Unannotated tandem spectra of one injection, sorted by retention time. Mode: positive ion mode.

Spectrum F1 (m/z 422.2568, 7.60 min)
177.0843 7
199.0846 6
199.8654 8
207.1158 8
224.8362 9
240.9585 8
250.8915 14
252.8344 6
262.8361 6
265.8308 6
267.9574 6
290.8561 58
291.8165 12
295.9257 8
347.8029 6
348.9939 14
360.8724 16
376.9593 6
378.0187 100
379.0960 24
403.0281 11
405.0676 13

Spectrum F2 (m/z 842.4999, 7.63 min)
250.8565 7
265.9817 5
290.8939 9
360.9282 7
378.0440 59
404.0402 7
419.9839 5
421.9828 100
422.4073 5
737.1360 5
760.1104 5
762.3561 7
778.3380 8
780.3182 6
781.1943 11
798.4561 5
807.5433 7
822.2885 9
823.3629 18
824.3540 11
824.5093 7
825.3741 18

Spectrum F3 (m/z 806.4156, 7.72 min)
285.0216 15
336.9495 18
416.0505 13
597.0333 14
663.0356 14
698.2258 14
710.0944 13
714.3568 18
715.2159 14
728.3343 23
730.2689 16
744.3342 38
745.2094 13
745.3909 22
770.4421 17
771.3585 14
786.4229 20
787.4332 52
787.9779 13
788.3546 100
789.3446 49
790.3887 21

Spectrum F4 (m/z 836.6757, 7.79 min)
248.8457 4
250.9275 7
262.8831 3
264.9337 8
276.9427 3
278.9709 2
290.8974 48
291.8911 7
305.0041 2
341.9952 2
348.9828 2
360.9557 25
361.9849 3
377.9668 3
421.9815 100
422.9903 10

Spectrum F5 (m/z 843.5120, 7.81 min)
290.9306 14
368.3399 11
396.0679 15
410.0776 36
415.0329 40
416.0626 11
421.9334 100
422.9570 12
425.3365 14
428.0646 53
430.0346 19
476.1469 14
647.1575 13
665.1072 12
702.2736 12
734.2884 15
779.1888 13
780.3569 16
823.5131 11
824.1042 12
824.4426 46
825.3278 33

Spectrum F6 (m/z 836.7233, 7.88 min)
248.9441 3
250.9243 8
262.9333 4
264.9280 11
276.9186 3
290.8969 57
291.9193 10
342.0228 2
360.9191 33
361.9122 4
378.0073 5
419.9657 7
421.1548 5
421.9903 100
422.9728 16
562.1750 2
774.3538 4
816.3975 2
817.4666 2
818.2527 4

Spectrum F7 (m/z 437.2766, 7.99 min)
184.9280 18
211.0528 11
213.0840 21
233.9901 15
235.8965 19
257.0219 11
286.8965 12
295.1487 14
302.9356 33
339.1154 17
340.2091 21
364.9047 13
372.9914 12
389.8967 21
391.0216 11
400.8970 19
416.9972 100
417.8791 28
418.3060 17
418.7291 21
419.0259 60
419.9803 71

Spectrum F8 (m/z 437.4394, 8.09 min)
199.9591 18
235.0205 8
240.9906 28
243.8642 12
272.0532 23
277.9591 29
278.8969 15
286.8965 19
287.0948 8
290.9033 27
291.8973 31
293.2090 21
300.0205 9
302.8908 100
315.0513 14
318.0206 8
379.1467 17
390.8033 38
403.8348 23
418.0848 12
418.9277 22
419.9592 23

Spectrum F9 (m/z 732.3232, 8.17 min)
282.1870 8
300.1081 6
318.1281 100
319.1599 14
348.8655 3
352.9182 4
360.9909 2
382.1465 3
436.9658 8
456.1759 2
466.0842 2
487.1793 2
524.0533 2
555.1171 3
599.1302 4
614.1543 3
659.1780 3
696.2648 4
712.3333 3
713.3429 5
714.3135 12
715.3865 4

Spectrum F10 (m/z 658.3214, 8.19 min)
185.9593 4
222.9186 3
229.9750 25
249.8038 4
361.9735 4
375.8986 4
404.1812 7
484.1160 4
578.2920 49
579.3248 19
611.8346 3
615.1815 3
622.3133 100
623.3130 29
623.7319 3
625.2747 4
626.2664 3
638.4420 4
639.2167 10
640.1100 4
640.4457 5
641.1769 5

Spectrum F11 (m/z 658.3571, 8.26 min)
277.7093 22
308.1047 24
427.1779 28
472.8971 23
473.9907 23
495.1358 21
516.0844 24
545.2166 20
578.2205 94
579.1799 26
581.1473 23
596.1323 27
597.3900 34
599.0220 20
622.3247 100
622.9494 38
623.2551 29
626.3453 28
639.2058 32
640.2287 70
641.4206 24
642.3922 25

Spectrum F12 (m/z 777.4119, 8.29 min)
331.8792 13
343.0458 15
396.0752 15
413.9145 12
416.0639 18
431.9716 20
469.9332 12
642.1641 12
653.1893 21
667.2303 46
668.3410 16
714.3120 12
715.3463 29
716.2588 21
740.3694 25
746.3885 22
757.4495 29
757.9954 22
758.3478 94
759.3876 61
760.3228 100
761.2448 13

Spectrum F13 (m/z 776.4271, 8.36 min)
313.0195 23
355.0556 13
413.8796 13
475.8757 12
637.1725 19
638.2591 20
666.1578 11
667.2272 80
667.9672 13
668.2839 37
697.3339 27
698.2361 24
715.3041 19
716.6476 12
731.3790 14
741.4179 14
743.3109 11
756.3929 16
757.3663 29
757.8598 13
758.3525 100
759.3469 61

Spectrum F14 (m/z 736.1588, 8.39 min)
320.1160 30
326.9929 20
436.9615 78
437.9971 21
568.1349 28
570.1757 24
574.2797 29
658.2716 21
673.1421 18
674.2657 61
675.3057 21
676.4332 20
690.2828 39
697.5555 18
698.3191 19
700.4085 26
701.3756 23
716.2927 61
717.3453 87
718.1149 33
718.3503 100
719.4937 32

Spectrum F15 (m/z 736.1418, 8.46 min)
436.9361 36
517.0672 16
525.0642 14
569.9703 15
570.1826 13
627.3261 13
639.3044 12
640.2196 17
658.3356 16
673.2817 41
674.3853 14
675.2929 20
687.2977 12
690.1801 20
693.3135 11
699.1952 17
702.4885 12
704.3643 13
716.3539 100
717.2932 56
718.3222 100
719.3738 33

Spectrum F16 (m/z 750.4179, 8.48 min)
341.9784 12
465.9281 11
544.3853 12
566.2895 19
653.2703 25
656.3327 12
671.2456 36
672.2203 24
686.9159 13
688.4257 21
689.2064 21
694.2258 13
696.2097 12
702.3408 11
717.2427 15
718.2642 13
718.4636 14
730.3797 26
731.3044 31
732.2924 100
733.2572 31
734.3277 12

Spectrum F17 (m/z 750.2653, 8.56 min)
420.0352 30
436.0291 30
436.9368 44
437.8671 35
438.0970 30
587.2233 46
613.1534 41
626.3343 32
669.3615 44
689.3257 44
690.3898 35
695.1396 28
704.1063 39
704.3597 28
714.3391 40
720.3368 38
730.3603 100
731.2577 72
732.1667 67
732.4142 65
733.3915 88
734.2241 50

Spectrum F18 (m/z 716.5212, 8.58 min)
359.9057 16
383.9883 38
385.0224 28
395.9136 14
396.1095 16
412.0375 16
472.0864 13
529.0861 12
535.1368 12
586.2125 14
633.3236 15
634.2519 14
651.8983 11
655.2333 22
662.2258 16
666.1403 13
671.2984 19
697.3091 35
698.3933 100
699.2335 22
699.4446 16
700.3205 17

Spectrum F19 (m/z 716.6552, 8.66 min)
350.9190 12
366.8997 11
384.0423 15
395.9636 13
411.9868 11
464.0519 15
466.0659 36
565.4064 12
574.1847 13
575.3660 17
637.2839 18
638.3214 18
639.2626 12
669.3570 20
671.3004 23
679.3033 12
679.6125 12
697.2484 39
697.4567 14
698.3615 100
699.2431 53
700.4099 21

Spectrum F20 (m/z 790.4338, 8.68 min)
318.0964 18
338.9521 22
366.9123 17
424.1111 16
425.9850 19
480.2459 16
488.1879 18
693.2252 25
712.2531 24
713.3408 16
718.4811 19
728.3235 37
729.3006 18
745.4819 20
746.3895 16
770.3336 20
771.0208 16
771.3397 42
772.4084 100
773.1396 26
773.4819 36
774.3022 26

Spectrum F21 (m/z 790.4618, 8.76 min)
326.9752 12
338.9887 14
357.0613 11
400.0793 13
409.0938 13
514.1954 14
693.2538 16
694.1802 11
697.2366 13
711.3345 37
712.2797 14
727.3925 12
728.3885 15
729.1504 21
729.3836 16
730.2150 22
746.4008 11
755.4564 12
771.2989 46
772.0609 36
772.3863 100
773.3486 70

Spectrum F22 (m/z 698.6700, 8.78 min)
324.9917 2
373.9848 10
374.9090 2
500.2200 3
528.2046 3
555.1727 100
556.1717 45
557.1533 40
583.1796 10
583.8937 2
585.1566 4
601.2435 6
602.0748 2
603.2970 3
637.2488 2
638.2634 3
679.3361 6
680.3376 5
681.2289 5
682.5303 5

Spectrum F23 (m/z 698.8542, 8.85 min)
373.9322 8
375.9343 3
500.2028 7
501.3148 3
528.2803 9
529.3228 4
555.1667 100
556.1924 35
557.1361 43
558.1644 4
583.1625 5
584.1334 7
601.2404 7
635.2712 3
637.2744 4
664.4424 4
666.2851 3
679.4477 11
680.3911 7
681.3107 3
682.2852 3
682.6136 18

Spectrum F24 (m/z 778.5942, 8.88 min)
319.1107 12
410.9947 8
431.9454 15
637.1826 8
686.3035 8
697.3342 8
698.3191 12
699.3553 32
716.2636 17
717.2288 10
733.3491 10
734.3256 13
735.3689 15
742.2650 15
743.3533 12
746.3093 9
759.3635 46
760.4315 100
761.2762 33
761.4596 9
762.3733 17
762.5485 11

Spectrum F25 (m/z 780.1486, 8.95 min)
303.0139 12
555.1587 13
571.1910 13
633.2003 11
639.3374 13
655.3328 11
682.3575 10
683.2454 10
699.2490 9
700.2595 13
701.3594 17
716.2980 15
717.3154 11
734.2588 16
742.4332 10
744.2651 47
744.3978 11
745.4204 10
760.3559 100
761.4037 41
762.3204 38
763.3401 14

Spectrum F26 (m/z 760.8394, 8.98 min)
318.0785 12
396.0440 30
399.8616 12
414.0151 82
414.8725 14
415.0947 22
415.9779 17
529.0197 14
670.3383 16
671.2897 15
681.3065 21
698.3351 33
699.2802 24
700.2997 15
716.3157 100
717.3423 53
727.3226 13
741.3267 48
742.3474 93
743.3956 52
744.2316 17
744.4836 36

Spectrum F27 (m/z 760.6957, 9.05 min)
240.8952 9
318.0346 11
412.1136 9
414.0165 53
414.9956 19
440.0311 9
670.3635 21
671.1926 9
681.2550 15
698.3448 31
699.2840 28
700.3874 9
716.3328 52
717.2364 14
717.5136 10
718.4248 18
727.3136 12
741.3238 34
742.3529 71
743.3505 27
744.3890 100
744.5888 11

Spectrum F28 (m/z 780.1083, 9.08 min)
268.9289 8
327.0011 11
412.9376 9
431.9887 9
483.0609 11
669.2106 11
677.2578 9
698.2629 15
699.2925 11
700.3287 18
701.2972 15
716.4527 9
717.3126 28
718.2669 24
733.2725 10
742.3295 26
744.3353 13
746.3332 10
760.3813 100
761.3978 58
762.3166 75
763.3573 20

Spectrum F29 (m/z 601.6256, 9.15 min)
197.8968 4
255.1783 5
262.8777 8
263.8798 5
303.9017 6
317.8890 8
373.9785 100
374.9822 27
375.9615 17
412.3130 12
413.1872 4
438.7716 4
440.1119 5
455.9594 6
519.4213 4
557.2178 4
567.2441 4
571.2532 4
582.0321 4
582.4587 6
583.3492 30
584.3170 23

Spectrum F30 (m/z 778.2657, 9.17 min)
339.9525 11
353.0043 10
396.0258 14
429.9385 10
431.9840 14
487.7726 11
609.1747 11
680.1810 10
697.3690 11
698.2315 10
699.2491 13
716.2386 27
717.2437 12
732.3049 13
734.3605 11
740.2122 14
742.3693 19
743.2778 10
758.2838 62
759.3679 58
760.3237 100
761.3565 30

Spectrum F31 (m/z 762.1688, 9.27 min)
285.1053 13
325.0412 16
416.0753 17
451.0032 32
609.2821 60
613.2488 14
621.2775 15
627.2767 45
628.2912 17
639.2499 17
653.2800 14
657.3121 20
671.2482 100
672.2569 27
683.2906 21
701.2952 23
716.3403 18
742.3829 25
744.3897 33
745.3699 13
757.4159 20
758.3957 16

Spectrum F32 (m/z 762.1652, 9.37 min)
285.0964 29
325.0137 33
355.0650 23
414.0327 23
416.0232 51
450.9962 29
609.1597 48
621.2816 22
627.2606 41
639.2678 45
657.2624 44
671.2344 63
672.2510 22
698.3686 44
699.2887 36
700.3896 36
701.2723 37
716.3093 21
718.3768 41
742.3096 55
743.3145 29
744.3817 100

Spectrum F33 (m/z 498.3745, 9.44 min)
235.9904 10
480.2073 100
481.1859 36
482.1847 4

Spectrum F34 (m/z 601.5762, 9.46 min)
190.9906 28
211.8114 19
240.9595 20
247.0843 16
259.0125 26
263.0181 24
334.9280 15
336.8655 30
369.9595 13
373.9628 100
396.0505 27
443.1156 17
468.6780 14
520.8464 14
527.3728 16
540.3156 29
541.2218 33
542.4278 13
568.2698 30
582.2081 39
583.1388 45
584.3190 26

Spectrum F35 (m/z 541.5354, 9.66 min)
159.9906 10
202.9832 10
206.0217 8
237.1155 9
241.8679 12
270.2108 13
286.1998 9
303.8970 10
314.0245 100
314.9982 40
327.1046 10
358.0539 9
414.9048 14
463.0529 7
469.0750 18
479.2370 9
495.2299 15
511.1180 20
522.2578 15
523.4658 8
524.0470 8
525.1243 8

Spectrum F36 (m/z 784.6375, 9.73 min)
384.0515 38
385.0735 33
396.0984 47
398.0831 22
504.1427 20
573.1095 20
614.3654 19
649.2408 25
689.7720 24
696.2723 25
722.5681 57
723.2366 22
725.2866 18
738.2321 18
748.2407 23
749.2744 21
754.4657 20
765.3317 100
766.3552 62
767.3425 42
767.7154 22
768.2816 26

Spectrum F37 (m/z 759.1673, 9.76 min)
324.9663 36
327.0233 31
339.0915 37
395.9980 45
397.0461 43
412.0374 76
651.2092 56
663.2658 38
681.3577 31
696.2648 47
697.3478 31
698.2556 29
699.0801 35
699.2667 27
699.4663 27
712.3641 24
714.4077 92
739.0962 33
739.4141 49
740.3699 100
741.4293 68
742.3985 94

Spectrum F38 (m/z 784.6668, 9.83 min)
383.9858 26
395.9615 29
475.0595 28
547.5912 31
552.3613 21
611.1466 28
671.2438 25
680.3159 23
704.2192 49
705.3559 31
722.2727 34
723.3051 60
724.1166 38
737.0048 32
738.0990 26
747.3467 35
748.3970 23
765.1666 25
765.4011 71
766.1006 27
766.3765 100
767.4269 77

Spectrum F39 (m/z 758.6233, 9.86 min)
325.9009 13
339.0201 12
389.0843 11
397.1259 14
411.9857 27
413.1664 11
413.9459 14
543.0840 11
625.3000 15
679.3517 19
696.3168 22
697.4055 15
698.3630 26
714.4136 22
716.3568 30
725.3781 21
727.3670 19
739.3357 28
739.4612 11
740.3316 100
741.2861 49
742.3756 22

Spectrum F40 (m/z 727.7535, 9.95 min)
256.8937 6
271.0385 6
286.9399 13
315.0519 7
331.0285 6
346.9743 7
375.0048 11
391.0175 7
396.0751 6
418.9492 7
435.0679 11
463.0715 43
464.1120 17
479.0686 22
480.0793 5
482.1363 6
507.1557 11
601.2147 27
602.2545 8
641.2631 100
642.2655 30
643.2499 6

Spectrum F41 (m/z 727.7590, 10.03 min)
242.9916 15
316.9608 14
346.9597 15
353.9698 14
374.8679 13
396.0147 42
396.9894 13
419.0631 15
463.1273 39
464.0499 16
479.0210 26
601.2114 30
641.3080 100
642.1758 31
643.1240 16
665.2320 20
693.2529 17
697.3337 18
708.2623 41
709.3609 36
710.3345 48
711.4828 20

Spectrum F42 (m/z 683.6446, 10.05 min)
242.9187 14
270.9926 14
286.8923 12
330.9164 34
347.0074 22
352.2769 14
374.9166 9
390.9657 11
410.0243 19
418.9902 44
420.0977 12
435.0669 14
514.9912 10
557.1658 34
558.1034 20
597.2162 100
598.2147 17
602.1170 19
611.1558 20
664.1378 12
666.4008 18
666.6732 12

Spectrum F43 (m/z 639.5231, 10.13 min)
188.9591 16
321.1158 24
346.9068 19
375.0550 26
387.8029 18
390.9216 27
419.0760 17
497.1053 25
505.9838 26
513.0824 100
553.0842 96
556.1644 22
576.2723 17
594.1680 45
603.2719 21
605.9908 18
609.0871 17
610.7095 25
620.2734 62
621.1286 46
622.3265 46
623.2795 20

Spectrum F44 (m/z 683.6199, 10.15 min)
316.9557 31
330.9485 36
391.0505 45
410.1497 49
419.0103 58
434.0502 28
469.0293 24
557.1196 73
597.0978 46
600.1119 27
611.1869 29
622.3022 33
640.3477 26
647.4133 41
649.4098 38
664.3761 82
665.1696 39
665.4251 49
666.3233 100
666.6500 61
667.4737 28
683.6281 24

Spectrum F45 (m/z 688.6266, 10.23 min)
255.1060 16
373.9871 16
413.9961 17
427.3968 18
435.8561 17
439.1128 15
495.2648 33
503.1997 100
504.9281 16
509.1794 16
551.2405 15
583.4637 15
589.3029 17
609.2094 19
653.4053 17
669.1628 54
669.3409 19
669.7116 16
670.3323 71
671.3123 55
672.3102 21
687.1157 19

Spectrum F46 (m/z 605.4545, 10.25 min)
185.9594 21
267.0217 17
273.0219 19
313.8971 26
324.9907 21
360.0418 18
426.2404 17
436.9331 19
446.7765 22
453.0143 29
494.1159 20
513.2097 27
521.2720 24
532.2112 20
543.1219 22
544.2117 30
546.9311 17
574.1577 16
576.1882 20
587.2443 100
588.4566 45
595.6472 26

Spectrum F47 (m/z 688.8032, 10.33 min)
266.9489 9
301.0392 17
352.9407 13
407.1584 13
495.0952 9
503.1229 18
553.1367 9
606.7094 8
611.6480 17
627.2576 19
651.3129 14
655.4119 11
669.1782 11
669.4799 18
670.2365 12
670.4704 16
671.0882 34
671.3901 100
671.8677 8
672.0861 9
672.4127 39
673.3934 9

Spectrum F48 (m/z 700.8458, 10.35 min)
282.3182 4
360.0208 8
384.0330 9
396.0726 4
534.0864 3
536.1585 31
602.2791 2
622.3185 2
639.2955 3
640.3632 3
641.3276 3
657.2382 3
664.5425 12
665.5444 9
666.2793 3
666.6148 3
681.3242 8
682.6168 100
683.3106 15
683.5957 38
684.2974 4
684.6824 9

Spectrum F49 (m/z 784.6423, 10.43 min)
384.1046 27
385.2108 19
395.9997 21
418.0425 18
602.1979 30
625.2604 27
686.3011 19
687.2518 26
723.4071 25
724.3192 54
733.5319 25
746.9918 20
747.3570 18
748.3404 19
764.4012 42
765.4524 100
765.9010 19
766.2418 59
766.4203 20
767.3398 70
776.3655 19
782.4907 65

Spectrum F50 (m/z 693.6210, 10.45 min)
361.1142 12
393.1275 8
396.0069 89
397.0857 22
409.9732 11
412.0670 100
413.1480 40
414.0533 9
474.1689 9
496.9137 13
518.0540 8
602.2057 11
606.0859 7
632.3168 25
648.3086 7
649.2748 9
656.4595 8
674.4111 16
675.3457 23
676.1910 14
676.5181 16
677.2527 9

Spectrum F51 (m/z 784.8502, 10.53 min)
319.0529 15
421.0865 16
456.1814 15
506.1154 17
535.1910 20
614.2015 22
623.2699 15
640.3128 23
689.3878 20
706.1476 14
723.4971 18
724.2937 45
736.3653 26
742.0344 17
747.3702 16
748.3255 19
750.4116 21
752.1928 19
765.3658 100
766.4984 87
767.4267 40
768.3951 40

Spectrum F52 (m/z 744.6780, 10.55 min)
396.0937 22
398.0342 100
399.0734 22
400.0323 30
571.1489 17
602.4617 18
603.4833 76
604.5381 36
623.1857 14
653.3304 18
654.3140 29
683.2142 56
684.3712 31
685.3354 14
700.2874 48
700.4682 14
701.3998 37
702.4103 14
725.3636 42
726.3181 81
727.4216 41
728.3666 15

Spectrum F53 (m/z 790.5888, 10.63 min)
231.0158 4
309.0536 8
384.0969 9
399.9804 8
412.0280 6
440.0485 5
441.0687 4
473.1059 4
590.8156 6
591.2606 100
592.1389 11
592.2867 5
709.3271 6
711.3145 4
727.3557 5
744.2491 6
746.4269 4
770.4634 11
771.3965 13
772.4270 17
773.5022 21
774.3645 5

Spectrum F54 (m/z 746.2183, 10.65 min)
327.0219 5
352.9969 5
398.0566 16
400.0780 6
459.1521 5
503.1352 7
547.1692 100
548.1775 15
603.5856 13
654.3524 6
665.3045 8
666.2183 6
682.4040 8
683.3630 15
684.3163 9
700.3525 19
701.3486 10
702.3002 8
726.2842 15
726.4335 6
727.3570 12
728.3283 9

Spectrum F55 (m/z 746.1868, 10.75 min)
313.0944 15
325.0323 15
398.0620 94
399.1243 28
547.1594 55
603.4849 32
604.4631 14
653.3401 17
654.3000 28
655.3686 14
665.3165 15
682.4034 49
683.3627 56
684.3951 23
685.2463 36
700.3831 100
701.3510 48
726.3418 87
727.3339 56
728.2680 28
728.5856 14
729.4068 30

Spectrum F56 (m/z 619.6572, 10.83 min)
236.9595 6
285.0144 7
333.0221 6
392.9919 11
400.0000 6
413.2094 5
437.0369 100
437.9389 16
448.9906 5
452.1469 5
455.4593 6
480.1780 5
539.1303 5
557.0590 9
557.3464 13
558.2592 6
575.3442 9
600.1554 6
600.4186 12
602.3018 12
602.4973 5
603.3004 7

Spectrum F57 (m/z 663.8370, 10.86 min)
316.9955 26
321.1469 28
383.0848 24
451.9919 31
476.0536 26
481.0214 87
495.1090 66
496.0043 38
521.2429 24
523.3972 27
549.2366 24
551.1121 100
551.5391 25
552.1949 23
569.2537 48
602.4700 31
607.2842 96
608.3079 49
616.9297 31
644.4166 57
645.3336 92
646.3497 48

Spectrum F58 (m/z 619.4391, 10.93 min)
305.0318 29
327.9454 27
342.9735 26
385.9586 31
419.8673 41
420.1528 31
436.9557 32
491.1155 44
492.0273 28
517.2358 25
547.1624 38
557.2873 100
559.1598 26
583.3373 25
584.3986 71
585.1470 25
600.2267 70
600.4465 38
601.1660 78
601.4014 44
602.3221 94
603.2465 58

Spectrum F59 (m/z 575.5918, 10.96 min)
183.9904 3
220.9809 3
278.9600 3
295.0449 7
340.9581 6
367.0229 4
395.9763 3
455.1655 100
456.1313 19
457.2033 6
471.2597 6
487.0147 5
487.2247 4
495.2238 32
496.1830 6
530.2781 8
531.3251 4
538.1932 5
545.1410 4
556.2211 8
557.1914 8
559.0773 4

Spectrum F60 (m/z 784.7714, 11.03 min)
363.0569 23
384.0392 51
388.0166 56
390.1242 39
394.9864 26
396.0422 23
427.0042 32
428.0509 24
452.1130 24
527.2283 26
582.3661 24
683.3824 22
702.3362 37
703.2101 22
723.3737 68
740.2943 23
750.3356 35
753.4078 26
764.4690 83
765.4316 100
766.3508 89
767.3727 45

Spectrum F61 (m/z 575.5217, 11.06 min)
238.9360 3
264.9321 3
393.0942 3
455.1674 100
456.1623 27
457.2331 4
471.1251 4
495.1484 22
496.1863 6
555.2106 2
557.2048 2

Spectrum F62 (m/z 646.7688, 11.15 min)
247.0716 9
259.1384 6
268.9792 4
281.0840 3
285.0613 4
311.0482 6
339.0038 8
353.0038 4
380.9835 11
399.9946 13
457.0369 5
475.2272 4
497.1710 11
515.1392 8
565.0385 19
565.9813 3
567.2902 52
568.3097 17
585.2736 100
586.2825 26
628.2416 7
629.2474 5

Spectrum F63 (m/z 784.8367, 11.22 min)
244.0093 22
395.9564 34
481.1120 24
516.0168 21
598.3334 21
612.4296 22
621.3298 33
670.4850 22
688.2408 19
703.1147 24
703.4197 28
705.2571 34
721.2506 27
725.3145 23
741.4109 26
747.4176 23
765.3078 22
765.5375 21
766.3902 100
767.4307 23
768.3798 41
782.5078 76

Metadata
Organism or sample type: Fungi
Mass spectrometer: amaZon X
Preparation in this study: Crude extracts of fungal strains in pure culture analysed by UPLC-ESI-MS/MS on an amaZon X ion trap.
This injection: method: UPLC-ESI-MS/MS, amaZon X; material: crude extract of pure fungal culture; setting: root endosphere isolate
Title: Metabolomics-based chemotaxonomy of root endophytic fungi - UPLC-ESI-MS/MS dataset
